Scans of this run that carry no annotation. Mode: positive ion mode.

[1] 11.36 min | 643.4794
643.4825:51
641.5363:35
641.4637:20
622.4211:23
621.4165:33
563.3768:33
505.3353:23
447.2926:59
429.2860:22
389.2452:35
387.2413:19
331.2106:20
329.2458:19
251.1820:21
244.1593:19
233.1705:62
224.1640:21
215.1402:28
175.1291:69
157.1210:29
117.0870:100
115.0706:63

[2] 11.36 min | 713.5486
713.5487:100
711.5813:15
711.4817:6
710.6088:6
692.6486:8
678.6076:5
643.4697:8
579.4558:5
497.3328:5
429.2541:16
427.2317:6
403.2424:7
366.1424:6
323.2516:5
282.2877:6
280.2566:6
229.2066:7
228.2013:13
227.1921:7
167.1752:5
149.0924:5
101.0566:6

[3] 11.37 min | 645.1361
643.4990:36
643.4623:40
622.4177:31
621.4134:72
563.3753:85
525.3472:33
505.3320:72
467.3007:32
448.2913:37
447.2930:94
445.2743:37
389.2519:71
387.2292:42
291.2100:42
244.1628:32
233.1734:83
197.1148:32
186.1196:34
175.1308:67
157.1197:51
117.0864:100
99.0760:44

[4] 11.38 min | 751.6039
751.6004:100
748.6470:4
748.5815:7
554.8730:5
553.3795:5
406.2427:4
378.1947:4
353.2685:4
352.9222:5
312.2970:7
311.2871:15
310.2905:4
309.2818:5
308.8123:5
247.1067:4
227.1963:38
175.1378:5
149.1293:4
123.1245:4
117.0899:8
111.0766:11
109.0975:5

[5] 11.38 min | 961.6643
961.6749:71
960.1524:21
959.6753:70
959.1848:58
958.6859:100
958.1848:51
795.5344:23
737.4890:28
679.4541:30
621.4113:30
447.2941:32
407.2992:21
389.2515:28
291.2218:23
273.1850:49
244.1607:37
215.1446:23
175.1283:42
157.1176:32
117.0864:32
115.0720:22
101.0904:20

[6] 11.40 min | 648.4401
648.4365:16
621.4161:6
563.3792:5
506.3380:4
505.3349:6
447.2914:5
389.2488:5
338.1057:14
337.1029:100
233.1720:6

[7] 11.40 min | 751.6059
751.6063:100
749.5970:11
748.5643:13
747.5891:7
471.2738:6
469.2962:11
432.3395:5
389.2580:6
386.2780:11
341.0482:5
310.2774:13
291.2247:5
247.1633:5
228.1996:6
227.1967:27
200.1178:6
161.1288:5
161.0956:7
152.0719:5
117.0859:6
111.0811:6
99.0566:6

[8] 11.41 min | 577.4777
577.4750:68
575.4625:21
575.3892:7
375.1204:6
365.1319:27
337.0992:34
321.2338:9
291.1952:9
289.1738:7
267.1528:7
261.1098:23
243.1983:9
228.2379:9
227.1982:100
226.2071:8
209.1125:7
183.0875:9
152.9893:7
145.0827:6
111.0892:8
95.0966:8
95.0799:8

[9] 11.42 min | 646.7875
621.4158:24
564.3720:11
563.3759:24
505.3336:30
496.3311:13
447.2928:54
445.2760:12
409.2641:13
390.2567:14
389.2482:30
337.1010:100
331.2105:11
313.1981:14
291.2133:15
244.1629:13
233.1722:27
215.1423:17
186.1205:27
175.1292:40
157.1187:13
117.0864:40
115.0718:13

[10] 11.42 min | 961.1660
961.1607:85
959.1866:59
958.6826:100
958.1868:60
853.5837:15
795.5482:24
737.5016:21
679.4554:20
621.4171:26
563.3697:23
505.3380:27
331.2295:23
302.2029:24
273.1808:21
244.1593:15
235.1551:16
233.1766:19
215.1416:19
186.1202:30
175.1291:37
157.1188:33
117.0863:24

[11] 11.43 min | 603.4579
603.4600:32
601.4730:31
445.3628:6
383.3196:10
367.1365:8
366.1383:7
365.1323:45
356.2771:7
355.2789:6
343.2191:6
324.2428:6
320.1923:35
319.1875:100
313.2807:6
263.1133:8
261.1057:9
259.0918:6
237.1041:6
187.1600:8
177.1527:6
165.0842:6
99.0778:6

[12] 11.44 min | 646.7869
622.4210:24
621.4202:43
563.3776:45
505.3367:53
496.3292:18
467.3048:21
447.2907:58
438.2853:18
389.2487:44
380.2469:18
371.2375:15
337.1018:100
313.1947:15
244.1615:14
233.1731:48
215.1442:21
186.1210:31
175.1286:48
157.1171:19
157.1030:14
117.0872:49
115.0711:21

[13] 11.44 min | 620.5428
319.1856:4
307.1866:9
228.2004:13
227.1975:100

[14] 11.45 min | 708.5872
708.5828:46
366.1382:24
365.1326:100
311.2902:4
227.1956:24

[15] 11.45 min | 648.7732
648.7716:11
621.4244:6
563.3774:5
505.3326:6
447.2884:7
389.2470:6
338.1052:11
337.1019:100

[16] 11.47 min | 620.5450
620.5381:9
307.1885:6
228.2005:17
227.1981:100
195.1017:8

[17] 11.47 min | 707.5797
707.5803:55
366.1351:15
365.1357:100
311.2816:5
310.2815:6
227.2003:15

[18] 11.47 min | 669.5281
669.5248:100
667.7875:3
667.5883:7
667.5007:5
666.5735:9
648.7811:7
648.4418:3
648.0898:7
387.2459:5
385.2346:9
383.2172:4
366.1359:4
365.1331:20
326.2006:4
325.1992:4
319.1800:4
299.1660:3
293.2420:3
253.1495:3
228.1969:5
226.9457:3
135.1129:3

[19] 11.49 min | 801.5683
801.5654:29
799.6432:25
799.5982:26
799.5649:31
797.5391:21
796.5403:25
795.5403:41
737.4933:28
563.3711:23
525.8414:21
525.3498:21
505.3316:40
447.2921:36
438.2882:38
331.2240:21
302.2032:33
233.1686:57
186.1228:29
175.1298:100
117.0880:40
115.0705:32
99.0761:20

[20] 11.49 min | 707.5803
707.5784:53
704.5190:5
367.1419:5
366.1367:19
365.1341:100
311.2939:6
310.2815:7
309.2766:5
227.1978:7

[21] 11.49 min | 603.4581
603.4593:49
601.4536:10
384.3157:5
366.1379:14
365.1361:26
355.2874:4
347.2140:6
337.1053:6
320.1868:16
319.1847:100
317.1704:7
317.1505:7
297.2837:5
261.1085:6
170.0257:6

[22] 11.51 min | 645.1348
643.4855:29
622.4210:28
621.4163:67
563.3758:58
505.3315:91
448.2969:21
447.2908:93
438.2876:33
409.2616:34
389.2489:78
380.2411:26
351.2218:19
331.2084:31
291.2124:39
233.1697:75
186.1201:43
175.1306:100
157.1173:37
137.1020:23
117.0869:91
115.0725:23
108.0808:22

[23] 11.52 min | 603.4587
603.4520:33
601.4853:11
601.4431:17
467.4125:6
467.3151:6
445.3748:6
366.1327:11
365.1329:50
347.2060:8
339.3334:6
331.2638:6
321.2159:7
320.1844:7
319.1836:100
317.1731:9
305.1708:7
291.1575:6
261.1124:12
205.1256:7
203.0704:5
171.1112:10
119.0810:7

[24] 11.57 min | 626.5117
626.5091:100
624.5304:9
559.4801:9
371.2521:10
345.2137:12
343.2203:9
343.1881:7
342.7251:7
323.2527:15
317.1660:30
309.2833:11
307.2580:8
259.1725:7
203.1777:7
195.0994:17
189.1576:10
183.0946:12
179.1375:8
167.1045:9
149.9867:7
102.0655:8
100.1094:7

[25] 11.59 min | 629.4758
629.4824:16
627.5015:10
626.5007:40
625.4922:4
558.4833:5
365.1349:4
355.0753:5
345.2027:14
323.2532:5
318.1766:10
317.1690:48
284.2621:9
283.2609:100

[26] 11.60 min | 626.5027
626.5070:59
624.4624:7
623.4750:7
558.4858:8
557.4355:6
345.1992:13
344.2317:6
337.0991:6
318.1771:11
317.2378:6
317.1693:100
283.1572:9
243.1863:6
230.0173:7
209.1178:7
195.0989:18
183.0975:15
167.1051:13
163.1449:7
153.0859:8
152.1175:7
149.0924:7

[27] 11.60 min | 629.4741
629.4676:29
627.4998:14
626.4998:29
345.2048:11
319.1802:5
318.1739:11
317.1698:60
284.2668:6
283.2599:100

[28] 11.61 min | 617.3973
551.4144:5
550.4163:19
549.4105:48
405.2858:4
383.3123:9
312.3023:6
311.2934:12
310.2780:14
309.2751:45
305.1674:11
227.1986:100
159.1112:4
109.0959:5
109.0616:4

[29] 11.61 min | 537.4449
537.4473:100
535.4590:5
535.4101:6
337.1042:6
283.2946:8
282.2827:11
280.2502:5
263.2513:6
262.2505:42
229.2050:5
200.9680:7
195.9693:6
190.0150:5
159.0352:6
151.1526:6
97.0983:6

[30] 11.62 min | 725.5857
725.5803:100
723.5703:35
722.6122:18
661.5387:8
599.4699:8
549.4329:7
478.3598:7
469.2949:11
439.2824:9
385.2215:7
365.1339:8
333.2946:7
317.1674:7
307.1862:10
299.2069:7
294.2471:7
285.2591:7
223.1184:9
175.0976:12
170.0839:7
135.1202:13
109.0976:8

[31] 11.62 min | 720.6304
718.5215:9
717.5724:10
717.5306:13
549.4092:17
465.3669:10
437.2686:11
397.2570:8
379.9182:8
338.1058:17
337.1045:11
325.2706:11
307.2579:11
291.2314:9
284.2606:40
283.2590:100
255.2284:14
233.1422:8
227.2000:15
209.1190:8
173.1299:12
161.0974:9
159.1133:9

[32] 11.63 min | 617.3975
615.4664:4
550.4135:6
549.4103:27
548.4302:5
411.3652:4
383.3210:6
377.2650:5
350.2269:4
333.2054:6
330.2021:4
310.2797:11
309.2747:59
283.2665:4
228.2002:5
227.1965:100
227.1696:7
209.1166:5
197.1854:5
145.0997:4
139.1086:5
127.1048:6
103.0735:5

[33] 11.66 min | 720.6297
718.5755:11
717.5258:12
623.3790:11
565.3997:7
550.4110:9
433.2604:7
421.3364:7
407.2323:8
351.2140:7
337.1013:18
325.2657:8
310.2823:8
309.2737:9
307.2593:28
283.2606:100
264.2371:7
228.2119:13
227.2010:31
226.9473:13
163.1093:7
135.1139:9
123.0840:8

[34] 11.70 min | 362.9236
360.3933:5
243.0959:21
226.9482:7
164.0709:11
163.0717:65
151.0255:5
133.0977:5
106.0323:6
105.0279:100
90.9737:6

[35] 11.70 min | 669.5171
667.7838:39
667.5573:21
667.4503:37
667.1146:15
666.7878:27
666.5819:19
649.5929:9
648.1024:13
621.4336:9
390.2277:9
389.2204:17
387.2473:13
386.2390:15
385.2333:100
383.2163:10
366.1396:23
365.1315:29
325.1973:25
313.1926:9
226.9474:15
175.1015:12
109.0591:10

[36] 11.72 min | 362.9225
277.1470:5
243.0977:16
226.9590:6
164.0760:37
163.1068:5
163.0707:100
158.9611:16
106.0328:7
105.0293:67
90.9723:10

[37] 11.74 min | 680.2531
366.1370:22
365.1332:100
338.1053:9
337.1031:39
283.2608:7

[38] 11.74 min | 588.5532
319.2186:5
303.1884:6
284.2646:28
283.2598:100
275.1565:11

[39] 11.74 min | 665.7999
663.5490:100
663.4630:5
621.4141:8
563.3779:5
505.3307:6
503.3088:4
447.2908:8
445.2691:6
409.7655:4
389.2454:4
365.1325:7
244.1659:4
233.1734:6
175.1298:8
117.0875:9
115.0705:7

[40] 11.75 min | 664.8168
622.4163:33
621.4104:61
613.4072:34
563.3788:50
561.3510:37
505.3273:100
503.3189:32
466.2988:35
465.3421:34
447.2879:55
445.2820:32
408.2512:32
380.2377:38
365.1215:49
363.2588:44
325.1897:27
312.2937:41
311.2853:27
291.2184:26
233.1670:77
175.1302:39
117.0864:64

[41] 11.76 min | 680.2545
366.1366:28
365.1352:100
338.1045:8
337.1029:45
283.2616:5

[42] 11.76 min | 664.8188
622.4210:43
621.4155:57
505.3329:49
503.3161:50
496.3267:48
467.3061:29
447.2912:100
445.2738:36
437.2744:39
380.2398:30
365.1330:94
363.2490:48
331.2160:34
325.1945:54
312.2951:33
311.2863:38
291.2162:50
234.1785:32
233.1777:72
215.1449:29
175.1290:88
117.0873:98

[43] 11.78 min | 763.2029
761.5669:49
737.5017:44
679.4595:41
621.4254:48
583.3918:36
564.3826:37
563.3777:53
525.3553:59
505.3336:83
503.3179:44
467.3059:37
447.2885:99
445.2834:65
438.2890:42
389.2528:55
291.2108:62
244.1665:84
233.1709:95
186.1218:63
175.1283:100
117.0862:69
115.0721:43

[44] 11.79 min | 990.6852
990.6940:68
988.7870:20
988.6953:66
988.2029:78
987.7062:100
987.2143:43
911.6223:20
679.4609:23
677.4563:26
563.3673:21
476.3276:19
360.2347:18
331.2303:19
322.7181:18
291.2120:29
244.1536:24
233.1742:28
215.1431:32
175.1306:46
157.1147:22
117.0862:31
115.0709:20

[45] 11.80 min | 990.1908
990.1904:100
988.2095:34
987.7034:75
987.2109:73
854.6072:9
853.5792:13
796.5352:9
735.4865:13
680.4694:9
679.4631:16
505.3293:17
360.2444:21
340.2431:9
291.2215:11
244.1621:11
233.1698:11
215.1633:14
215.1350:17
186.1259:19
175.1289:21
157.1173:32
117.0882:20

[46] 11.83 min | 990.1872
990.1951:85
988.2067:66
987.7045:64
987.2128:100
986.6804:17
985.7324:20
854.5914:16
853.5762:28
796.5446:15
795.5503:17
738.5046:24
505.3355:16
503.3149:15
447.2945:19
360.2494:26
302.2048:16
291.2167:18
244.1618:20
234.1792:17
233.1716:17
215.1385:19
159.1351:23

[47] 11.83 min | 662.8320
659.5184:21
621.4191:43
563.3752:23
561.3637:28
505.3335:58
503.3222:22
496.3272:46
447.2881:39
445.2755:30
438.2880:32
363.2519:31
313.1956:27
311.2905:73
310.2836:50
309.2778:100
273.1754:21
234.1720:32
233.1729:81
186.1189:22
175.1304:67
117.0871:53
115.0690:26

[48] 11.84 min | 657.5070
657.5062:19
655.5219:12
570.4777:4
511.4124:5
459.3651:4
311.2860:8
310.2801:15
309.2772:100
291.2087:8
233.1734:13
117.0840:5

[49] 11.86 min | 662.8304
660.5316:19
621.4161:59
563.3740:50
561.3538:19
525.3567:24
505.3321:47
467.3026:28
447.2925:53
437.2746:19
429.2796:19
389.2457:34
313.1943:22
311.2909:42
310.2800:38
309.2807:40
291.2151:26
267.1557:29
255.1533:19
233.1712:64
175.1291:72
157.1168:42
117.0867:100

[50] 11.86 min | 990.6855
990.6838:72
988.7863:12
988.7056:38
988.2090:61
987.7039:100
987.1987:70
986.7259:20
969.6731:13
911.6293:14
796.5446:21
795.5455:14
737.5213:20
679.4639:30
621.4282:17
563.3704:31
302.2066:28
273.1812:24
244.1631:20
233.1766:41
215.1475:13
186.1201:16
157.1176:12

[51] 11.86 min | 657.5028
657.5027:17
655.5231:23
563.3779:5
371.2523:5
340.1138:7
310.2775:23
309.2778:100
309.2452:6
259.1666:4
117.1301:5
101.0896:5

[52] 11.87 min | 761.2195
759.5680:20
737.5009:33
679.4567:40
622.4307:17
621.4118:28
563.3780:23
505.3331:22
467.3058:19
447.2916:32
445.2332:18
389.2492:18
380.2448:30
349.2561:24
302.2090:22
291.2120:27
273.1810:25
233.1738:63
186.1218:29
175.1290:100
159.1325:20
157.1198:34
117.0871:84

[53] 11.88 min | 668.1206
668.1178:100
666.5777:30
666.5438:30
665.5656:52
664.5534:44
621.4224:36
505.3301:55
496.3250:47
448.2930:34
447.2857:62
438.2842:50
409.2702:53
389.2477:51
380.2462:30
365.1333:66
337.0949:30
302.2018:35
273.1838:30
244.1593:36
233.1708:65
186.1213:36
115.0715:33

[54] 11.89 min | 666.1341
664.5549:49
663.5520:100
622.4220:17
621.4174:24
563.3770:29
505.3322:34
467.3084:17
447.2893:47
438.2823:15
409.2696:12
389.2487:26
365.1338:12
291.2151:16
273.1832:14
233.1732:37
215.1414:22
186.1196:16
175.1299:27
157.1171:16
157.1030:13
117.0860:38
115.0708:11

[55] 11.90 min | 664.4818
622.4216:28
621.4219:47
563.3707:62
505.3310:65
448.2958:27
447.2898:66
438.2842:33
409.2606:21
389.2485:65
380.7476:20
380.2403:20
351.2264:19
349.2531:21
331.2063:27
313.1980:25
291.2129:22
273.1841:43
233.1719:100
186.1215:39
175.1301:79
157.1176:40
117.0866:82

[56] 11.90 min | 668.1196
668.1259:100
665.5600:56
664.5587:39
621.4193:44
563.3758:59
535.4279:34
505.3337:55
467.3040:55
447.2908:59
438.7846:32
438.2875:35
409.7693:32
409.2635:53
390.2544:30
389.2456:38
380.2427:30
371.2424:37
365.1324:37
233.1720:35
186.1203:46
175.1294:43
117.0869:31

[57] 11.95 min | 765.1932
765.1837:46
763.6018:39
737.5007:56
679.4592:38
621.4148:40
563.3807:38
505.3322:58
496.3287:44
467.3050:37
447.2880:72
438.2853:54
409.7623:46
409.2659:47
389.2457:44
331.2280:39
233.1728:54
215.1442:36
186.1205:46
175.1281:40
157.1196:45
117.0880:100
115.0721:42

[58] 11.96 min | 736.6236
736.6146:16
734.5827:12
733.5818:30
482.3270:8
467.3464:10
427.2557:12
365.1352:10
325.2909:9
297.2751:23
291.2033:11
284.2600:8
283.2642:27
256.2335:24
255.2298:100
239.1454:10
226.9528:21
193.1195:15
183.0980:11
158.9623:11
147.1103:9
135.1163:10
119.1470:11

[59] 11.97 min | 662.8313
622.4233:21
621.4191:47
564.3722:17
563.3757:49
505.3344:46
447.2910:73
409.2661:26
389.2491:36
331.2061:20
311.2912:25
310.2801:22
309.2789:22
292.2222:18
291.2118:41
244.1608:20
233.1741:67
215.1468:23
186.1207:46
175.1305:100
157.1197:46
117.0885:42
115.0718:24

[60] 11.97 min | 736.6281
736.6387:17
734.6399:10
734.5941:10
733.5995:19
733.5120:12
612.4339:10
455.3127:11
411.3563:14
365.1325:18
361.2373:10
297.2772:27
283.2620:33
273.1905:10
256.2316:10
255.2315:100
233.1750:14
226.9534:11
184.2099:10
177.1089:9
163.0004:10
123.1118:9
89.0600:10

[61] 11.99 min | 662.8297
621.4155:63
563.3757:50
506.3398:21
505.3343:62
448.2944:20
447.2903:79
438.2889:21
425.3075:16
389.2509:61
371.2358:22
331.2069:20
311.2892:20
310.2816:25
309.2768:29
291.2119:26
273.1808:20
244.1602:16
233.1709:82
186.1199:46
175.1293:100
157.1176:55
117.0874:63

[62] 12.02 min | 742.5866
742.5817:100
740.6131:46
740.5305:22
740.0182:20
739.6154:34
739.5572:26
599.4901:21
467.3593:21
467.3150:18
464.3451:20
457.2833:28
417.2240:25
404.2611:19
349.1935:22
317.1978:30
264.1896:20
257.2158:23
255.2309:20
249.1868:19
233.2227:19
145.0976:21
100.1065:25

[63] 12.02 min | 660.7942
658.5973:11
657.4940:5
621.4183:9
564.3723:7
563.3755:7
541.3885:6
505.3357:9
483.3498:6
447.2869:25
409.2587:6
389.2451:15
380.2386:6
311.2948:7
310.2780:26
309.2756:100
291.2103:7
233.1717:23
186.1189:7
175.1286:18
157.1194:14
137.0985:6
117.0869:31

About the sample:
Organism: Homo sapiens
Mass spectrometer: maXis
Study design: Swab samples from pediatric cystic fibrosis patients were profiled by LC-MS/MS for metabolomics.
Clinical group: pediatric cystic fibrosis
Method: maXis LC-MS/MS
Title: Pediatric CF samples
Accession: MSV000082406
